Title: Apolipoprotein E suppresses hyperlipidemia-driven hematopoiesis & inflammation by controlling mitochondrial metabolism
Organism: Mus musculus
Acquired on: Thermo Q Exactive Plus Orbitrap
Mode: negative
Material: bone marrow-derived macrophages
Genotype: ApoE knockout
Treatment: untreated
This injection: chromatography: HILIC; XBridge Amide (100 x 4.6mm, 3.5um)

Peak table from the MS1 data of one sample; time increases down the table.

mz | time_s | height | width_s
297.1005 | 210 | 7.3e4 | 15
142.0411 | 210 | 6.2e4 | 15
196.0109 | 212 | 8.9e5 | 8
271.1188 | 212 | 7.6e5 | 13
295.2281 | 212 | 5.3e5 | 12
208.9348 | 212 | 3.3e5 | 15
309.1922 | 212 | 3.2e5 | 8
158.0460 | 212 | 3.1e5 | 8
283.1320 | 212 | 2.3e5 | 8
131.0351 | 212 | 2.1e5 | 25
309.2075 | 212 | 2.0e5 | 10
281.1431 | 212 | 1.9e5 | 8
339.1454 | 212 | 1.8e5 | 27
193.0908 | 212 | 1.7e5 | 8
82.0302 | 212 | 9.5e4 | 18
132.9544 | 212 | 8.8e4 | 28
141.0114 | 212 | 8.5e4 | 28
281.2126 | 212 | 8.1e4 | 10
175.0015 | 212 | 7.2e4 | 17
119.0306 | 212 | 7.1e4 | 26
253.1236 | 213 | 6.7e5 | 8
285.2436 | 213 | 6.0e5 | 12
155.8743 | 213 | 5.7e5 | 25
571.1673 | 213 | 3.1e5 | 7
287.1057 | 213 | 3.0e5 | 8
137.9868 | 213 | 2.1e5 | 10
153.0229 | 213 | 1.5e5 | 13
293.2123 | 213 | 1.2e5 | 15
405.2501 | 213 | 1.1e5 | 18
332.2079 | 213 | 9.2e4 | 8
286.1662 | 215 | 3.3e5 | 8
157.8722 | 215 | 3.1e5 | 15
115.0401 | 215 | 2.6e5 | 70
327.2181 | 215 | 2.4e5 | 18
363.2029 | 215 | 2.2e5 | 15
241.0720 | 215 | 2.1e5 | 13
297.1155 | 215 | 1.9e5 | 10
209.0492 | 215 | 1.8e5 | 20
237.0440 | 215 | 1.8e5 | 13
295.1918 | 215 | 1.8e5 | 12
